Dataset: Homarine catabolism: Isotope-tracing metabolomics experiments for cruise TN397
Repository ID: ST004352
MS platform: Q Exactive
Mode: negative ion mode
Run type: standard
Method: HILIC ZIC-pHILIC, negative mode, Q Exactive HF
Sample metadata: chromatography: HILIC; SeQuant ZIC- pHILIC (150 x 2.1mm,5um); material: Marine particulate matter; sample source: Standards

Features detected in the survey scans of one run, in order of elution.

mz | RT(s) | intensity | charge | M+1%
61.004 | 418 | 2.9e5 | - | -
100.762 | 418 | 2.7e5 | - | -
249.971 | 418 | 2.3e5 | - | -
148.062 | 419 | 1.2e5 | - | -
213.073 | 419 | 1.1e5 | - | -
91.021 | 421 | 2.8e5 | - | -
61.036 | 423 | 1.4e5 | - | -
84.019 | 425 | 5.7e5 | - | -
89.013 | 425 | 5.7e5 | - | -
123.067 | 425 | 5.6e5 | - | -
188.057 | 425 | 5.4e5 | - | -
111.019 | 425 | 5.1e5 | - | -
152.046 | 425 | 5.1e5 | - | -
165.078 | 425 | 5.0e5 | - | -
164.046 | 425 | 5.0e5 | - | -
127.050 | 425 | 4.9e5 | - | -
143.036 | 425 | 4.3e5 | - | -
142.040 | 425 | 4.3e5 | - | -
113.035 | 425 | 4.2e5 | - | -
98.035 | 425 | 4.1e5 | - | -
119.061 | 425 | 4.0e5 | - | -
140.046 | 425 | 3.9e5 | - | -
94.029 | 425 | 3.8e5 | - | -
137.035 | 425 | 3.6e5 | - | -
135.030 | 425 | 3.2e5 | - | -
96.008 | 425 | 2.6e5 | - | -
87.008 | 425 | 2.2e5 | - | -
117.055 | 425 | 1.8e5 | - | -
72.992 | 425 | 1.7e5 | - | -
79.029 | 425 | 1.6e5 | - | -
305.125 | 425 | 1.3e5 | - | -
72.008 | 426 | 1.4e5 | - | -
63.999 | 426 | 1.1e5 | - | -
227.079 | 427 | 1.1e5 | - | -
61.004 | 428 | 1.4e5 | - | -
168.050 | 428 | 1.3e5 | - | -
61.017 | 429 | 5.6e5 | - | -
115.039 | 429 | 1.1e5 | - | -
73.016 | 430 | 1.8e5 | - | -
94.040 | 430 | 1.2e5 | - | -
61.027 | 430 | 9.1e4 | - | -
101.005 | 431 | 3.2e5 | - | -
100.985 | 431 | 1.2e5 | - | -
101.042 | 432 | 2.5e5 | - | -
98.966 | 432 | 9.1e4 | - | -
172.957 | 433 | 3.7e5 | - | -
61.998 | 433 | 1.8e5 | - | -
176.082 | 433 | 6.5e4 | - | -
109.051 | 434 | 9.1e4 | - | -
204.088 | 435 | 1.1e5 | - | -
239.106 | 435 | 5.9e4 | - | -
154.947 | 436 | 1.1e5 | - | -
199.074 | 436 | 8.5e4 | - | -
100.003 | 436 | 8.1e4 | - | -
108.039 | 437 | 1.3e5 | - | -
63.999 | 437 | 1.3e5 | - | -
216.089 | 437 | 1.3e5 | - | -
191.094 | 437 | 9.0e4 | - | -
256.237 | 438 | 6.0e4 | - | -
102.030 | 440 | 1.4e5 | - | -
176.057 | 441 | 4.7e4 | - | -
146.035 | 442 | 1.6e5 | - | -
61.036 | 442 | 1.3e5 | - | -
188.093 | 442 | 6.9e4 | - | -
228.089 | 442 | 5.0e4 | - | -
101.043 | 444 | 1.0e5 | - | -
61.017 | 445 | 4.2e5 | - | -
101.078 | 445 | 9.8e4 | - | -
337.907 | 445 | 6.6e4 | - | -
91.039 | 445 | 5.1e4 | - | -
85.040 | 446 | 5.7e4 | - | -
141.001 | 446 | 4.7e4 | - | -
100.762 | 448 | 6.9e4 | - | -
115.006 | 449 | 7.4e4 | - | -
154.061 | 449 | 6.0e4 | - | -
80.024 | 449 | 5.7e4 | - | -
187.074 | 449 | 5.0e4 | - | -
100.003 | 450 | 6.1e4 | - | -
124.971 | 450 | 4.8e4 | - | -
96.959 | 451 | 4.8e5 | - | -
193.073 | 451 | 6.3e4 | - | -
152.002 | 451 | 2.3e5 | - | -
148.062 | 451 | 1.1e5 | - | -
118.941 | 451 | 8.6e4 | - | -
84.044 | 451 | 7.1e4 | - | -
82.960 | 451 | 7.0e4 | - | -
112.039 | 451 | 6.4e4 | - | -
94.004 | 451 | 6.0e4 | - | -
207.089 | 451 | 4.6e4 | - | -
201.089 | 451 | 4.1e4 | - | -
164.082 | 453 | 9.7e4 | - | -
179.057 | 453 | 7.6e4 | - | -
150.030 | 453 | 7.4e4 | - | -
115.050 | 453 | 6.8e4 | - | -
169.051 | 453 | 6.5e4 | - | -
211.074 | 453 | 6.0e4 | - | -
112.051 | 453 | 5.1e4 | - | -
76.990 | 453 | 5.0e4 | - | -
349.112 | 453 | 4.3e4 | - | -
115.003 | 453 | 4.1e4 | - | -
